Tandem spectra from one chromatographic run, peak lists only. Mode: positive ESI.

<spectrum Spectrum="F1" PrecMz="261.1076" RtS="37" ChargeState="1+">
<peak_mz>140.069 172.042 173.095 187.110 191.105 201.053 201.089 201.124 202.093 213.086 215.083 215.106 216.101 217.097 217.133 233.021 233.092 233.153 243.075 243.111 243.135 244.096 246.083 246.109 246.989 261.107</peak_mz>
<i>2 10 3 2 2 2 4 3 4 4 2 5 3 3 4 3 5 2 4 9 6 3 13 5 2 100</i>
</spectrum>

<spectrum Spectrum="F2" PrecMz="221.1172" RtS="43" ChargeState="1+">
<peak_mz>133.101 137.059 147.080 147.117 151.075 161.060 161.095 165.054 175.074 175.111 179.106 193.085 193.121 203.068 203.105 221.114</peak_mz>
<i>1 3 3 2 2 3 6 47 3 6 33 3 4 3 10 100</i>
</spectrum>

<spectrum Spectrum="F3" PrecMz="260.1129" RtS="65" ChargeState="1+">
<peak_mz>100.075 101.045 124.075 128.070 136.074 150.054 152.070 154.086 160.096 164.070 168.065 180.064 182.080 184.096 186.075 196.096 200.091 200.128 210.076 212.091 214.107 216.902 224.091 232.060 232.096 242.079 242.100 245.087</peak_mz>
<i>3 3 4 4 8 5 31 15 25 5 5 11 22 3 15 5 24 5 11 20 100 3 23 6 5 4 19 6</i>
</spectrum>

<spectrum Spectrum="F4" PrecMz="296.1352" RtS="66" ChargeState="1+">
<peak_mz>74.039 84.937 124.075 126.167 136.076 150.103 185.780 206.080 208.096 211.109 222.074 228.804 232.058 232.095 234.074 250.070 251.101 257.743 260.051 260.092 264.123 271.049 278.061 278.099 278.141 278.175 296.131</peak_mz>
<i>1 1 1 1 1 1 1 1 1 1 1 1 1 2 1 2 1 1 1 1 1 1 3 5 2 1 100</i>
</spectrum>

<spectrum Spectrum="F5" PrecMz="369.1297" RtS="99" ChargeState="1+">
<peak_mz>263.101 275.102 279.133 291.098 305.113 306.095 307.128 309.107 319.091 323.122 333.107 334.090 337.103 351.083 351.118 351.157 352.100 369.126</peak_mz>
<i>3 3 3 5 8 4 7 6 11 11 15 5 10 5 100 8 6 91</i>
</spectrum>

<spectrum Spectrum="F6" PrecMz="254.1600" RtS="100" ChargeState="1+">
<peak_mz>151.050 152.069 180.101 181.827 192.065 194.080 205.857 208.059 208.095 208.133 218.044 218.080 222.075 222.113 226.086 236.019 236.054 236.091 236.124 236.163</peak_mz>
<i>66 8 10 6 11 19 6 15 25 11 9 9 16 11 12 7 37 100 21 18</i>
</spectrum>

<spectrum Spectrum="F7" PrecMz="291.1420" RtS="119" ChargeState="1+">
<peak_mz>152.070 245.081 245.128 246.112 247.108 247.145 255.076 263.104 263.139 273.088 273.123 274.107</peak_mz>
<i>11 15 13 12 13 16 12 21 18 62 100 10</i>
</spectrum>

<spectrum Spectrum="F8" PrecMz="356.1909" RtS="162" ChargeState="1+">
<peak_mz>56.053 82.028 89.862 89.919 91.888 182.842 236.849</peak_mz>
<i>75 78 91 77 87 100 89</i>
</spectrum>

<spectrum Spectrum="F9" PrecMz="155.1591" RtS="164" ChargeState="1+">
<peak_mz>91.054 92.060 121.097 155.158</peak_mz>
<i>15 26 72 100</i>
</spectrum>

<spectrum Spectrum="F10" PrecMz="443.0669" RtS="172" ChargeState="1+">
<peak_mz>72.057 185.091 198.961 244.105 245.112 259.128 315.154 425.136 443.063</peak_mz>
<i>7 35 56 32 100 5 8 3 8</i>
</spectrum>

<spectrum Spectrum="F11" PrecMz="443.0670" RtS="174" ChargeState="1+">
<peak_mz>72.057 185.092 198.961 213.087 244.105 245.112 258.111 259.127 267.083 315.153 369.131 379.114 397.130 425.134</peak_mz>
<i>6 36 61 4 38 100 3 4 10 8 4 4 3 16</i>
</spectrum>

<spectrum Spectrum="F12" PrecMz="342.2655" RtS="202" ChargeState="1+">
<peak_mz>209.164 210.167 211.170 228.179 229.180 322.248 324.254 342.263</peak_mz>
<i>1 2 2 1 2 2 21 100</i>
</spectrum>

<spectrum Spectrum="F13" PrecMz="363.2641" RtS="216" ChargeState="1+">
<peak_mz>332.112 345.142 346.129 346.165 363.263</peak_mz>
<i>1 1 1 1 100</i>
</spectrum>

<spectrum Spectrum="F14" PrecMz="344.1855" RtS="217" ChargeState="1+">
<peak_mz>60.080 148.112 149.115 158.072 159.080 160.088 200.973 204.078 216.968 238.989 256.999 266.983 284.994 285.998 344.185</peak_mz>
<i>1 22 1 11 5 2 3 7 2 3 1 1 15 1 100</i>
</spectrum>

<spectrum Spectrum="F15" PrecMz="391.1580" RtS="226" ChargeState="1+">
<peak_mz>231.102 257.116 271.133 281.117 283.134 285.108 285.146 299.129 299.165 309.149 313.112 317.143 327.125 327.161 329.140 331.123 333.150 345.137 345.174 347.152 355.120 355.153 359.123 359.162 363.154 373.132 373.173 391.152</peak_mz>
<i>2 3 2 3 2 3 3 5 2 2 3 2 5 3 3 5 9 8 4 4 3 3 4 4 2 13 9 100</i>
</spectrum>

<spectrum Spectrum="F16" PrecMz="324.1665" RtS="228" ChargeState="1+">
<peak_mz>124.075 165.078 197.104 250.127 260.127 264.122 278.138 288.123 291.982 292.116 306.096 306.133 306.169 306.205 324.166</peak_mz>
<i>1 1 1 1 1 1 1 1 2 1 2 3 1 1 100</i>
</spectrum>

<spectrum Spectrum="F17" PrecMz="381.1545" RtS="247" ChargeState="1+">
<peak_mz>201.092 203.107 215.107 217.087 229.123 243.103 253.123 257.116 261.109 271.131 275.126 289.111 289.145 299.128 303.126 307.127 317.139 321.140 327.123 331.123 335.117 335.154 336.145 345.132 349.140 349.181 363.148 363.189</peak_mz>
<i>18 18 26 17 21 20 20 35 22 23 28 20 20 40 29 20 63 44 18 27 19 46 20 41 63 32 100 27</i>
</spectrum>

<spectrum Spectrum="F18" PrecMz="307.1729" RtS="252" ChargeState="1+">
<peak_mz>185.136 186.139 307.173</peak_mz>
<i>100 8 76</i>
</spectrum>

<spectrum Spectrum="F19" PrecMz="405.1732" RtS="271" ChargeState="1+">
<peak_mz>405.172</peak_mz>
<i>100</i>
</spectrum>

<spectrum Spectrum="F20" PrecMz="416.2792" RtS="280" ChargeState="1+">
<peak_mz>138.127 177.151 178.158 188.142 190.158 218.189 246.220 259.132 274.216 370.271 380.257 398.268 416.285</peak_mz>
<i>6 4 3 3 18 3 3 3 38 3 12 84 100</i>
</spectrum>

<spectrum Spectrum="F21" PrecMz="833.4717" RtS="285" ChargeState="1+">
<peak_mz>833.468</peak_mz>
<i>100</i>
</spectrum>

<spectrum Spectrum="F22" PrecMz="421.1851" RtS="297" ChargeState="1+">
<peak_mz>255.137 273.110 283.132 297.146 301.105 301.142 311.162 315.122 315.158 325.141 329.173 339.160 343.152 347.149 357.169 359.144 359.183 361.126 361.165 375.142 375.184 377.156 385.161 389.123 389.173 403.130 403.178 421.191</peak_mz>
<i>5 5 6 7 6 6 8 7 9 5 5 9 7 5 14 10 5 9 6 11 10 9 9 8 6 15 16 100</i>
</spectrum>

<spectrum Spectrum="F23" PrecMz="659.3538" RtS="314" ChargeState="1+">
<peak_mz>176.106 177.111 206.117 234.112 585.351 586.355 587.357 659.352</peak_mz>
<i>26 4 4 4 21 11 1 100</i>
</spectrum>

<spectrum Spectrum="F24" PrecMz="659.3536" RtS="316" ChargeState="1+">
<peak_mz>176.106 177.114 206.118 234.112 585.351 586.349 626.440 659.352</peak_mz>
<i>19 1 3 3 24 2 1 100</i>
</spectrum>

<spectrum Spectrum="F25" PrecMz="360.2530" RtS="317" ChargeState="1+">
<peak_mz>99.043 243.159 300.127 300.161 300.979 314.143 314.179 328.119 332.151 342.136 342.169 360.252</peak_mz>
<i>2 1 1 1 3 1 1 1 1 2 2 100</i>
</spectrum>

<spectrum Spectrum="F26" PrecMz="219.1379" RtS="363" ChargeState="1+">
<peak_mz>159.117 163.075 164.083 177.091 191.106 201.090 219.139</peak_mz>
<i>2 12 13 66 8 3 100</i>
</spectrum>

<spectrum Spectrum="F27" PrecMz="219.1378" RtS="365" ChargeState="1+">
<peak_mz>145.101 159.080 159.116 163.075 164.083 173.096 173.132 177.090 191.106 201.090 201.127 219.139</peak_mz>
<i>3 3 5 11 10 3 3 58 8 5 2 100</i>
</spectrum>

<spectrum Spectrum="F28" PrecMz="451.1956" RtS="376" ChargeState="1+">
<peak_mz>109.064 133.100 137.059 151.074 159.115 161.095 165.090 175.143 203.106 205.085 241.119 271.131 299.125 299.162 327.157 331.153 341.172 345.166 355.150 359.147 369.167 377.161 389.190 419.127 419.165 433.142 433.185 451.198</peak_mz>
<i>4 5 4 4 4 4 5 4 4 5 4 4 4 5 4 5 4 4 6 4 4 4 4 6 5 5 8 100</i>
</spectrum>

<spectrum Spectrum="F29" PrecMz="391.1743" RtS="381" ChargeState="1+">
<peak_mz>149.023 151.074 191.106 211.111 231.137 243.136 257.117 271.131 285.146 285.183 299.128 299.162 303.158 313.142 317.138 327.158 331.150 331.190 345.167 345.206 347.146 347.181 355.151 355.188 359.148 373.161 373.201 391.170</peak_mz>
<i>4 3 3 2 2 3 3 4 5 3 4 4 3 6 3 5 5 4 8 3 3 4 2 4 6 9 5 100</i>
</spectrum>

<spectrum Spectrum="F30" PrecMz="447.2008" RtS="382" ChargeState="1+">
<peak_mz>135.080 147.080 161.096 191.106 193.085 199.112 255.138 309.145 313.179 323.162 327.157 341.174 355.154 365.173 369.169 370.162 373.164 383.182 383.220 387.178 401.195 403.168 403.208 415.175 429.147 429.187 429.237 447.205</peak_mz>
<i>4 4 4 4 4 4 4 4 4 5 5 4 4 4 5 4 4 5 4 5 4 5 5 5 5 11 6 100</i>
</spectrum>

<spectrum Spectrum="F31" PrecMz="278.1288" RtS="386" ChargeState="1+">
<peak_mz>151.100 182.014 200.081 206.015 218.082 218.116 230.016 234.010 246.111 258.010 260.132 260.165 263.107 263.141 276.020 278.128</peak_mz>
<i>1 2 5 1 1 2 1 1 5 2 1 1 1 1 1 100</i>
</spectrum>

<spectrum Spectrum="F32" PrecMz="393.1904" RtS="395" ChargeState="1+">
<peak_mz>121.101 215.107 231.101 231.138 245.154 255.137 269.154 273.111 283.132 287.127 287.163 297.147 301.144 301.177 315.122 315.159 329.172 333.132 333.168 343.153 347.149 347.189 349.161 357.169 361.125 361.166 375.137 375.177</peak_mz>
<i>37 34 43 34 48 46 33 41 43 52 41 44 40 38 45 46 79 40 52 33 31 43 62 46 89 71 68 100</i>
</spectrum>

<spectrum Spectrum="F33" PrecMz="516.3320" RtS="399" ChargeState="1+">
<peak_mz>266.174 416.278 498.319 516.327</peak_mz>
<i>20 4 46 100</i>
</spectrum>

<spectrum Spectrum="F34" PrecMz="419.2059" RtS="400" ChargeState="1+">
<peak_mz>107.086 135.081 147.081 171.081 197.095 243.138 245.118 295.170 309.148 313.144 327.159 341.138 341.174 343.150 345.170 355.188 357.167 357.204 359.149 359.187 373.201 375.175 383.183 383.222 387.139 387.181 401.147 401.196</peak_mz>
<i>34 50 33 50 76 36 38 33 39 40 51 47 53 41 31 72 42 36 46 46 72 66 38 45 64 65 63 100</i>
</spectrum>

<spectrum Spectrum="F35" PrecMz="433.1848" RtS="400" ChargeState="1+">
<peak_mz>109.101 133.101 135.080 151.075 157.133 203.106 305.266 313.143 327.158 327.194 337.178 341.136 341.173 345.170 355.152 355.189 357.167 369.202 371.184 373.163 387.179 387.215 389.194 397.200 401.156 415.164 415.215 433.180</peak_mz>
<i>3 3 3 3 3 3 4 3 4 4 3 4 3 3 4 4 3 4 4 4 4 3 6 3 6 6 6 100</i>
</spectrum>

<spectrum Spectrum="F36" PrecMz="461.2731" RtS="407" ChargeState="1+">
<peak_mz>119.085 123.081 133.102 135.081 145.101 165.091 175.075 205.087 243.102 295.134 309.150 323.163 333.168 341.175 355.189 369.130 369.172 383.185 389.251 397.200 399.214 401.194 417.187 417.347 429.149 429.193 443.202 461.267</peak_mz>
<i>1 2 1 2 2 2 1 1 1 1 1 2 1 2 2 1 2 2 2 2 2 2 2 2 2 2 4 100</i>
</spectrum>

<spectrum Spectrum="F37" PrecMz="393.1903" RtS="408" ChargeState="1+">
<peak_mz>109.064 125.059 199.112 203.106 255.137 265.140 273.111 273.147 283.132 283.168 287.163 297.147 301.143 315.123 315.159 319.155 329.173 329.210 331.189 333.169 347.185 349.160 357.167 361.126 361.160 375.179 375.218 383.998</peak_mz>
<i>39 41 45 43 38 38 40 38 51 44 43 38 52 40 54 47 51 42 44 70 70 56 62 83 85 100 40 43</i>
</spectrum>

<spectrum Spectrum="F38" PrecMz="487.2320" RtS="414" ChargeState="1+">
<peak_mz>95.048 119.882 128.934 129.013 136.874 151.076 155.150 165.090 237.769 273.053 316.670 321.291 334.131 348.251 354.328 361.920 362.251 412.135 442.222 452.253 459.117 466.296 470.221</peak_mz>
<i>35 32 27 33 30 34 37 31 38 32 31 36 31 56 35 34 31 37 35 100 31 38 68</i>
</spectrum>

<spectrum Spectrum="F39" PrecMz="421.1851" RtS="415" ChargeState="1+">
<peak_mz>135.080 151.075 177.090 185.132 203.106 241.121 269.152 287.125 301.177 311.163 315.157 325.142 329.175 331.188 333.167 343.153 357.167 357.205 359.181 361.165 375.178 377.155 385.160 385.198 389.154 403.167 403.210 421.181</peak_mz>
<i>4 4 3 4 3 3 4 3 4 5 4 3 3 5 3 6 5 3 4 7 5 3 3 4 8 8 4 100</i>
</spectrum>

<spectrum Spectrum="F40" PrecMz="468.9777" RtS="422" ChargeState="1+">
<peak_mz>169.013 174.067 175.075 186.015 300.971 324.062 326.950 342.072 468.976</peak_mz>
<i>6 12 5 2 1 1 1 1 100</i>
</spectrum>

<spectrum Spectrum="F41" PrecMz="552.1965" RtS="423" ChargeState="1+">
<peak_mz>107.085 122.097 134.096 145.101 148.112 195.117 197.131 209.132 210.141 211.148 212.156 223.148 224.155 225.163 235.148 237.163 240.174 241.182 254.190 263.180 377.246 378.255 406.273 407.279 424.283 523.167 534.372 552.191</peak_mz>
<i>3 4 3 4 12 4 6 6 4 12 4 9 13 29 4 9 23 6 9 4 5 10 53 4 100 4 3 63</i>
</spectrum>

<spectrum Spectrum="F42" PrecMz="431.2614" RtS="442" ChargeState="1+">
<peak_mz>93.070 95.049 137.059 143.117 161.095 163.075 185.096 189.091 199.111 255.100 257.154 285.148 311.162 325.178 357.168 367.190 367.227 369.203 371.182 385.199 385.237 387.177 387.215 399.139 399.181 413.191 413.232 431.257</peak_mz>
<i>2 2 2 3 3 2 2 2 2 2 2 2 2 3 3 3 2 3 3 4 3 3 2 3 4 4 2 100</i>
</spectrum>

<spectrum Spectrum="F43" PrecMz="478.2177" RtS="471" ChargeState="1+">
<peak_mz>112.111 238.216 332.294 350.304 478.213</peak_mz>
<i>100 8 4 49 15</i>
</spectrum>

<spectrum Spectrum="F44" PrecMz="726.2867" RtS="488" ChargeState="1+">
<peak_mz>111.080 184.073 348.255 494.325 512.334 548.336 549.339 562.371 566.339 598.365 676.243 694.248 708.260 708.442 726.280</peak_mz>
<i>3 5 3 6 100 8 4 8 3 4 10 5 4 7 36</i>
</spectrum>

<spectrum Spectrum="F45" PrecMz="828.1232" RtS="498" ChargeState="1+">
<peak_mz>190.200 346.184 386.215 412.230 466.276 536.319 538.335 572.309 700.198</peak_mz>
<i>4 9 5 4 15 100 34 14 4</i>
</spectrum>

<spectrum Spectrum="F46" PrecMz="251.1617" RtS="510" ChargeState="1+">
<peak_mz>173.132 177.091 191.106 191.142 209.132 219.137 223.112 223.148 233.115 233.153 233.188 251.161</peak_mz>
<i>1 1 1 1 1 1 1 1 1 1 1 100</i>
</spectrum>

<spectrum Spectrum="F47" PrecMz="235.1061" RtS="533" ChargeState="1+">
<peak_mz>111.053 151.039 152.042 235.106</peak_mz>
<i>17 47 1 100</i>
</spectrum>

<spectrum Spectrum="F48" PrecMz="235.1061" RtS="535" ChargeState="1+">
<peak_mz>111.053 151.039 235.106</peak_mz>
<i>17 44 100</i>
</spectrum>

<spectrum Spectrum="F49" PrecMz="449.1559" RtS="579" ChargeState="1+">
<peak_mz>383.095 403.122 408.126 421.133 426.138 444.149 449.156</peak_mz>
<i>6 17 17 86 92 100 31</i>
</spectrum>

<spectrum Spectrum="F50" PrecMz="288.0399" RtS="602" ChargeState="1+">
<peak_mz>51.057 66.930 77.888 105.027 106.086 117.836 127.122 263.999 270.192 288.039</peak_mz>
<i>1 1 1 1 2 1 1 1 2 100</i>
</spectrum>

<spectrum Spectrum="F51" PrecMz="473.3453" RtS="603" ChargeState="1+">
<peak_mz>473.286 473.343</peak_mz>
<i>12 100</i>
</spectrum>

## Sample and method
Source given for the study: environmental samples
Mass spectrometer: LTQ Orbitrap Elite
Latitude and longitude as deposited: 32.87 N, 117.26 W
Extract: PPL solid-phase extraction
Material: seawater or river water
Method: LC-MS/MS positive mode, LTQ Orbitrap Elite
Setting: pier ocean water
Data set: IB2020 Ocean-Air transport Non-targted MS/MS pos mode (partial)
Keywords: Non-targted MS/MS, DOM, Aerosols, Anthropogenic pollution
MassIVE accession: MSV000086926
